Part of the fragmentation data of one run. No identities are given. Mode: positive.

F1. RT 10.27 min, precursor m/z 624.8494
135.004  48
158.965  171
200.949  71
216.926  136
226.953  362
331.948  44
415.964  48
455.974  72
477.980  62
539.998  213
558.021  108
621.867  62
622.031  999
623.013  131

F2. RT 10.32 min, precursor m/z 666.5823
135.001  128
151.077  55
158.966  478
172.135  59
200.953  205
226.952  727
270.980  76
283.281  55
311.298  174
325.177  56
327.234  63
362.927  95
648.573  64
666.580  999

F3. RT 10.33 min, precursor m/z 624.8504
158.966  94
200.956  107
216.925  250
218.921  58
226.949  205
352.902  46
455.989  53
475.998  71
477.988  75
540.011  109
558.025  57
621.887  54
622.029  999
623.030  170

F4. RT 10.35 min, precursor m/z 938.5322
158.967  143
226.951  999
294.935  187
336.915  74
362.918  146
430.908  93
464.934  54
530.856  69
566.883  84
634.872  60
666.530  67
666.572  168
667.587  84
704.588  67

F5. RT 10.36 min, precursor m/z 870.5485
158.963  250
200.960  61
226.951  999
270.974  54
362.876  57
362.925  119
396.879  53
430.917  100
474.944  54
666.585  129
667.558  134
704.628  68
799.513  53
867.549  60

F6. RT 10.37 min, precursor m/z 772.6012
158.967  80
200.954  48
226.952  636
294.936  55
362.928  105
430.905  58
704.616  999
705.620  391
706.619  64

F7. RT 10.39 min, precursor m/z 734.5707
158.966  134
226.909  129
226.953  709
270.976  76
362.918  95
430.919  88
666.425  69
666.582  999
667.499  69
667.578  537
668.557  69
668.593  115
691.501  87
731.554  78

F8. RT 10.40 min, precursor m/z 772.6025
158.966  75
226.952  301
362.922  40
704.615  999
705.621  479
706.620  123

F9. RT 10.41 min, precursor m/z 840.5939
158.969  70
226.952  335
294.943  44
362.925  103
430.913  54
704.478  90
704.615  999
705.616  450
706.609  104

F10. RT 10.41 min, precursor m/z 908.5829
158.966  866
226.951  999
227.955  62
294.932  45
362.921  129
430.922  95
704.618  309
705.625  96
841.528  106
842.525  56

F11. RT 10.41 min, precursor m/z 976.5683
158.966  245
226.953  999
294.939  115
362.923  75
430.920  65
704.617  130
705.620  90

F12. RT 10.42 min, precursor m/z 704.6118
158.966  187
200.951  33
226.953  623
294.939  45
362.916  46
363.931  31
430.911  34
704.608  999

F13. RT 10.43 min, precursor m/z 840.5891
226.950  316
362.930  114
430.904  40
704.478  71
704.614  999
705.619  492
706.625  85

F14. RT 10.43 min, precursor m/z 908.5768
158.966  667
226.952  999
362.922  84
430.909  47
704.614  194
705.619  105
841.517  46
842.513  47

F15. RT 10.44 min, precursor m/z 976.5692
158.965  256
226.952  999
294.938  175
362.919  86
430.907  56
704.611  178
705.615  83

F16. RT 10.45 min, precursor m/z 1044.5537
158.936  45
158.968  212
226.951  999
228.954  40
294.936  44
362.918  107
430.920  89
704.618  47
705.611  47

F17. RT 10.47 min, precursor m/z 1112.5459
158.969  85
226.952  999
294.938  105
362.861  47
362.890  59
362.924  200
430.911  152
566.887  56
702.846  52
704.605  54

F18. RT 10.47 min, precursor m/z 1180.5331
158.963  122
226.954  999
294.934  161
362.921  399
364.921  42
404.914  41
430.916  282
431.913  63
498.897  185
566.880  92
977.510  50

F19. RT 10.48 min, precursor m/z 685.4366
158.966  108
216.928  131
226.953  293
264.261  198
265.258  152
280.997  84
282.277  387
283.288  87
300.259  152
300.286  179
664.616  135
665.622  148
683.640  127
685.435  999

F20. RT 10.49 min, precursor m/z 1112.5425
158.971  132
226.952  999
294.940  161
362.928  304
430.915  134
498.906  49
566.871  49
634.879  40

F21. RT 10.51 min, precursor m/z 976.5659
158.963  217
216.927  42
226.952  999
294.940  117
362.927  177
430.912  235
498.893  76
704.617  73
705.630  51
909.788  59

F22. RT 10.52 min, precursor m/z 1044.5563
158.967  237
226.951  999
227.946  42
294.930  72
362.913  98
430.917  188
498.889  78
566.901  47
704.628  73
841.504  47
909.794  52

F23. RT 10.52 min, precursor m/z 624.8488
158.969  176
200.953  91
216.926  267
226.951  214
264.268  86
336.925  55
415.965  61
477.984  96
539.995  170
558.012  82
621.861  56
622.027  999
623.003  165
623.039  229

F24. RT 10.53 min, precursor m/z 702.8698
158.965  236
226.953  999
294.941  45
362.922  73
430.892  44

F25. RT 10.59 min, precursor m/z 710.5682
200.950  75
226.949  137
642.459  110
642.578  999
643.582  356
644.582  151

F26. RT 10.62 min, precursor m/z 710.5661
127.117  71
158.963  120
200.952  160
216.924  89
226.950  175
244.984  65
642.443  66
642.491  125
642.568  999
643.464  61
643.571  419
644.511  57
644.584  145
708.586  67

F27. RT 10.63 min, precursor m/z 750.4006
135.006  75
158.964  76
226.956  110
270.977  53
680.502  71
680.588  400
681.594  139
695.321  52
709.382  999
710.269  123
710.385  443
711.368  485
712.378  183
750.401  64

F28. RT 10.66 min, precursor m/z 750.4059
200.949  55
216.914  77
226.953  139
270.961  63
680.433  51
680.538  124
680.592  325
681.593  244
682.575  62
693.314  53
709.375  999
710.388  438
711.373  699
712.387  189

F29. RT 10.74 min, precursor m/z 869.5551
135.017  73
158.967  315
200.934  158
226.953  659
294.926  108
324.884  74
362.918  172
392.891  115
394.886  84
430.921  130
559.271  140
718.651  77
799.538  73
869.555  999

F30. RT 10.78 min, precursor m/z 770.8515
158.963  139
226.951  999
294.940  60
362.928  110
430.911  59
704.627  58
705.630  52

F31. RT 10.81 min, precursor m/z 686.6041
158.968  87
200.956  125
216.928  62
226.950  129
270.964  63
272.986  48
328.228  84
619.524  58
686.596  999

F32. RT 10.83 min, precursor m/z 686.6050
108.149  23
174.948  22
200.953  34
226.956  67
280.999  27
327.210  27
619.545  33
638.605  22
686.605  999

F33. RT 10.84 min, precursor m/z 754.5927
226.949  115
686.510  133
686.605  999
687.606  519
688.617  384
689.622  127
690.627  62
710.377  79
711.386  80

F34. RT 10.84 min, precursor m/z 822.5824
200.953  53
226.953  230
686.461  45
686.601  999
687.599  423
688.618  416
689.545  40
689.620  145
690.643  51

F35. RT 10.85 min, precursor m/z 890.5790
146.984  56
158.930  60
158.965  922
200.950  77
226.950  999
227.954  43
362.924  46
378.927  44
686.590  138
686.613  151
687.615  90
688.595  104
689.633  63

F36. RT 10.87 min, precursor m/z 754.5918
226.954  62
686.604  999
687.613  534
688.620  623
689.621  275
690.615  40

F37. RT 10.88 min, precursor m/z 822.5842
158.967  51
226.953  102
262.942  42
686.425  48
686.605  999
687.609  498
688.483  52
688.626  767
689.624  364

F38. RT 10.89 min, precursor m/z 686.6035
158.965  16
200.959  15
226.952  23
276.914  17
360.317  15
619.448  17
619.508  27
620.532  31
683.595  15
686.605  999

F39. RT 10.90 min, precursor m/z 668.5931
158.965  200
226.948  342
264.265  317
265.254  237
282.270  224
283.263  61
283.289  59
300.291  277
301.290  59
318.303  68
608.439  63
648.639  87
649.633  62
668.599  999

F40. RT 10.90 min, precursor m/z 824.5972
226.952  222
352.899  47
686.480  76
686.525  163
686.609  999
687.543  126
687.619  421
688.480  55
688.612  913
689.620  353
690.594  53
690.634  75
692.605  51

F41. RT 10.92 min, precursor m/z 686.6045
107.975  17
158.966  46
216.930  17
226.952  71
347.013  17
404.928  18
620.535  20
666.881  17
686.608  999

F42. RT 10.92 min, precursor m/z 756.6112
216.926  59
226.953  85
686.392  57
686.606  977
687.614  513
688.425  62
688.499  140
688.622  999
689.628  598
690.641  112
692.613  53

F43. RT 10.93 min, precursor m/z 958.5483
158.965  207
226.952  999
294.942  117
362.924  53
686.585  110
686.626  67
688.624  96

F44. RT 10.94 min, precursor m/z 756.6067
158.967  73
216.927  60
226.952  111
619.515  45
686.606  825
687.609  418
688.480  90
688.622  999
689.532  70
689.625  449
690.569  76
690.625  111
692.628  70

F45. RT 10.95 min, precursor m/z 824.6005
158.967  99
172.998  44
216.915  83
226.950  132
227.926  42
294.940  54
686.607  919
687.509  111
687.609  343
688.540  204
688.617  999
689.623  353
690.624  105
691.596  57

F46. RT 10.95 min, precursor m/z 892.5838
158.966  708
159.968  46
200.952  42
216.925  86
226.951  999
362.922  49
686.618  70
687.610  41
688.632  120
689.591  55

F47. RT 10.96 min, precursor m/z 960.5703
158.965  213
226.886  46
226.952  999
227.949  64
294.940  175
362.931  66
686.570  48
686.612  125
687.593  68
688.571  46
688.620  90
689.630  82
825.541  68

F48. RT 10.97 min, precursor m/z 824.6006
158.966  93
200.938  84
216.930  84
226.955  221
270.971  115
686.469  118
686.519  165
686.603  943
687.596  437
688.554  337
688.619  999
689.621  525
690.628  139
759.570  87

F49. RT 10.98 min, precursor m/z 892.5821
135.004  83
158.967  767
226.879  50
226.952  999
243.948  50
270.987  85
352.898  68
420.890  118
430.903  61
668.837  51
686.526  56
686.600  262
688.572  81
688.617  182

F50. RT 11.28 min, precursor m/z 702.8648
158.966  228
226.951  999
294.940  57
362.927  107
430.909  51

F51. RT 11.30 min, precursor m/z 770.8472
158.967  157
226.951  999
227.957  42
362.929  170
430.916  80
702.639  66

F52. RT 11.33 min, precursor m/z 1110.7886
158.969  273
226.952  999
294.937  207
297.997  63
362.928  461
430.911  533
431.922  67
474.939  83
498.899  410
566.847  172
566.898  203
634.876  102
702.882  113
770.849  65

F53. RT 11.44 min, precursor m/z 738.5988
158.967  104
226.947  470
265.968  49
270.974  41
362.919  47
430.882  99
670.469  41
670.616  999
671.438  50
671.516  42
671.611  525
672.611  226
673.650  47
735.485  48

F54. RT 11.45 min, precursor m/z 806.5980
158.965  120
226.955  352
227.952  58
362.923  208
430.916  60
498.906  61
522.516  62
670.463  116
670.611  999
671.618  731
672.539  82
672.619  166
673.623  77
674.591  60

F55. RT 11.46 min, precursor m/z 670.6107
135.009  15
158.962  37
162.058  11
177.068  11
200.956  16
226.916  15
226.957  109
227.961  21
283.250  13
283.278  11
311.302  14
605.555  13
668.396  14
670.612  999

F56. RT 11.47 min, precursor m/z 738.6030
158.965  56
184.073  42
226.949  192
670.615  999
671.615  505
672.621  133

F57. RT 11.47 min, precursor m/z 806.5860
158.957  54
200.959  90
226.954  523
265.953  52
353.047  45
362.919  109
540.890  42
670.417  92
670.502  118
670.606  999
671.524  85
671.609  581
672.574  99
672.616  88

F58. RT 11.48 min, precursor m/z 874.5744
158.967  752
226.951  999
270.984  52
362.919  85
430.903  62
670.522  58
670.613  150
671.604  62
870.546  40

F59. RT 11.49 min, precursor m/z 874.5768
158.964  664
226.952  999
270.971  66
294.935  42
362.920  95
670.596  257
671.584  43
870.492  44
870.570  70

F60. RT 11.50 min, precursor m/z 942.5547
158.964  249
226.951  999
227.947  51
270.970  55
294.938  109
362.923  57
670.610  139
671.628  77

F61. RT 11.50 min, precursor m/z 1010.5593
158.965  306
226.953  999
227.956  81
294.935  98
362.927  101
430.918  82
670.611  90

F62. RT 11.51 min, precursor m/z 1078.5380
158.967  111
226.953  999
270.976  41
294.936  138
362.924  253
430.914  151
670.616  72

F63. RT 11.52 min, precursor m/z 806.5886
158.967  61
162.062  50
200.945  41
226.953  398
294.936  41
362.924  47
430.913  65
670.436  76
670.611  999
671.518  62
671.611  457
672.613  132

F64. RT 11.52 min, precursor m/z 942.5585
158.964  315
226.951  999
294.939  79
362.926  134
670.602  125
671.605  96
871.561  49

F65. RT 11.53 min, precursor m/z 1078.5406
158.969  95
226.951  999
294.939  110
362.925  145
430.919  78

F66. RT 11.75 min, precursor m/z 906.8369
158.967  98
226.899  47
226.952  999
294.937  120
362.927  392
430.912  388
498.905  71

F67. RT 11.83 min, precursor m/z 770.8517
158.964  128
226.952  999
294.935  85
362.928  153
430.906  64

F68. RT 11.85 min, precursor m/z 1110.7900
158.965  153
226.949  791
294.928  104
362.926  480
430.816  62
430.905  999
498.844  96
498.896  286
566.828  62
566.891  336
634.877  98
702.855  123
770.835  77
906.816  97

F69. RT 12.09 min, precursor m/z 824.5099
158.963  185
184.071  84
200.953  215
216.909  84
216.933  96
226.946  613
294.945  122
404.917  119
430.913  92
542.166  134
542.248  999
543.255  247
544.245  131
824.507  965

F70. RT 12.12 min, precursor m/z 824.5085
135.008  40
158.964  68
184.070  52
200.955  65
216.925  73
226.950  200
270.984  43
352.896  74
362.927  41
542.126  45
542.248  999
543.253  241
544.252  127
824.512  917

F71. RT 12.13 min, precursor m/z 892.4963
158.965  86
184.075  81
216.924  145
226.946  335
294.935  72
379.908  72
542.265  310
543.264  90
824.392  112
824.512  999
825.511  552
826.476  116
826.524  259
827.505  82

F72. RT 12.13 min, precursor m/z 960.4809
135.006  72
158.972  123
200.961  80
226.952  404
294.940  94
336.922  85
352.904  107
362.931  121
430.894  116
542.156  76
542.257  263
824.518  999
825.507  424
826.489  200

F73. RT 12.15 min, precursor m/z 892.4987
158.967  99
184.082  47
200.955  62
226.953  279
352.901  58
362.907  62
542.245  223
824.508  999
825.514  359
826.525  116

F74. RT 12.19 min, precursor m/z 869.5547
158.968  382
184.076  560
200.954  461
226.953  999
336.929  234
362.931  273
394.886  199
430.907  161
542.250  617
543.258  206
798.498  414
799.501  295
800.506  155
869.553  744

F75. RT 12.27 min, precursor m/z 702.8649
158.967  234
184.077  52
226.953  999
362.926  109
430.915  44

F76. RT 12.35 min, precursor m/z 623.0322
289.946  123
329.957  119
331.955  133
393.973  203
413.968  151
415.964  137
455.988  189
475.999  261
477.986  429
478.990  108
540.008  999
540.982  94
558.014  358
623.036  872

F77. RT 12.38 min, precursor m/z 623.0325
269.942  118
331.956  83
393.967  207
413.976  236
415.969  221
455.988  165
475.996  199
477.987  343
478.981  99
540.009  999
540.974  94
541.006  129
558.015  424
623.032  946

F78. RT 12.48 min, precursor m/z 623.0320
289.947  78
331.950  157
351.958  136
393.968  231
413.974  163
415.969  185
455.984  212
457.989  98
475.997  294
477.989  460
540.006  999
541.007  111
558.016  312
623.031  943

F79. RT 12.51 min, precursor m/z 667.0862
478.009  54
540.008  125
621.949  100
622.029  999
623.044  203

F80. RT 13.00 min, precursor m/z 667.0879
539.939  40
540.011  162
621.956  175
622.025  999
623.023  108

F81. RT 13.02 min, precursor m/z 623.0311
331.954  133
351.959  95
373.965  70
393.970  206
413.977  140
415.974  156
455.989  183
457.981  69
475.990  220
477.988  369
540.005  999
541.005  116
558.018  336
623.030  895

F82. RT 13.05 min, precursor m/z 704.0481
138.984  53
291.032  51
375.984  46
468.932  61
491.187  47
602.003  76
643.893  131
644.014  999
645.012  121

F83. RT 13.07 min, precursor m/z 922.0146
213.087  42
643.980  40
677.931  44
725.334  46
922.012  999

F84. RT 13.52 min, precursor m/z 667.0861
539.995  103
621.906  47
622.029  999
623.027  181

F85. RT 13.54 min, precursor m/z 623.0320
331.953  99
351.960  99
393.968  319
413.975  160
415.972  138
455.985  218
457.982  62
475.995  250
477.989  418
478.987  61
540.007  999
541.014  127
558.015  353
623.034  967

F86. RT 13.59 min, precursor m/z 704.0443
372.823  42
601.964  42
622.019  44
643.946  193
644.011  999
645.002  112
645.042  95
646.022  45

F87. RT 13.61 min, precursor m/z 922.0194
175.038  45
301.141  51
303.209  34
790.006  40
922.015  999

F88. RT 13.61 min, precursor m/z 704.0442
148.972  55
540.050  67
644.005  999
644.978  171
645.027  229
646.006  72
697.974  63

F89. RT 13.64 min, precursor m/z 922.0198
135.012  45
302.145  36
350.983  40
559.773  38
922.017  999

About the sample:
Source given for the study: animalia
Instrument: maXis
Preparation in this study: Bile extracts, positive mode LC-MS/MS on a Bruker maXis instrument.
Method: positive mode LC-MS/MS, maXis
Material: bile
Dataset: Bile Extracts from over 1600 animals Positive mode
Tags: Bile Acids, Animals, Bile Salts
